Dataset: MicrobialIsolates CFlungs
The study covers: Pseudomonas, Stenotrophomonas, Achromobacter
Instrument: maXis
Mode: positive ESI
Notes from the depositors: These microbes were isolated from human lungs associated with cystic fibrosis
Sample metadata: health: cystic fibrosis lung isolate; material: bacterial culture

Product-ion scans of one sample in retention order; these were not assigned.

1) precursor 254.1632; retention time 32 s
m/e	Rel. Int.
97.0729	3
98.0611	7
125.0733	8
126.0719	3
136.0603	6
140.0681	10
166.1315	4
167.1206	21
168.1240	6
194.1303	14
195.1148	61
196.1177	5
220.1039	3
237.1353	3
252.1045	4
252.1502	3
254.1633	100

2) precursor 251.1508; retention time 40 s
m/e	Rel. Int.
98.0596	12
110.0692	22
125.0718	13
136.0605	26
147.0072	12
166.0567	12
166.0872	12
166.1358	12
167.1187	47
178.1304	19
194.1278	10
195.1127	100
234.0804	11
249.0885	14
251.1507	89

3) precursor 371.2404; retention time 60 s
m/e	Rel. Int.
118.0863	33
167.1169	4
194.1294	8
195.1132	58
196.1143	8
254.1612	100
255.1638	10
371.2381	17

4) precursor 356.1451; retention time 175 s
m/e	Rel. Int.
102.0573	12
116.0710	100
167.0820	14
168.0841	7
195.0811	20
211.1085	6
213.0863	21
216.0940	5
224.0730	7
227.1069	12
241.0820	21
242.0826	6
338.1295	7

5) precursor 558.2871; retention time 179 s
m/e	Rel. Int.
129.1025	19
131.0817	6
161.0935	9
200.1393	14
253.1666	6
360.2183	5
435.2480	5
453.2437	9
479.2633	5
513.7648	5
558.2881	100

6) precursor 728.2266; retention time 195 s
m/e	Rel. Int.
148.0638	8
168.0669	4
214.0743	4
295.0942	100
296.0997	13
303.1340	6
323.0889	7
327.1213	5
341.1022	5
469.1566	4
581.1781	5
710.2108	5
728.2271	47

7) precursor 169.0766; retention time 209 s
m/e	Rel. Int.
115.0546	15
141.0595	2
142.0677	4
151.0727	3
169.0766	100

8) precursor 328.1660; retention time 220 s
m/e	Rel. Int.
120.0770	5
186.0906	10
211.1475	7
213.1215	6
215.1130	6
279.1072	5
282.1591	9
300.1677	8
328.1669	100

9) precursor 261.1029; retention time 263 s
m/e	Rel. Int.
130.0673	4
167.0582	14
185.0706	6
233.1090	7
261.1020	100

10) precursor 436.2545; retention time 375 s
m/e	Rel. Int.
113.0601	100
114.0636	11
245.1378	5
436.2550	32

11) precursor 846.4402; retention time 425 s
m/e	Rel. Int.
119.0859	51
120.0888	14
129.0533	5
135.0807	25
147.0644	6
281.1398	14
282.1410	4
415.2111	100
416.2130	22
432.2380	40
433.2401	11
437.1944	87
438.1975	7

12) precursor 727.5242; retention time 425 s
m/e	Rel. Int.
296.2940	11
297.2944	5
311.2999	4
313.3209	100
314.3243	30
315.3192	5
437.1894	15
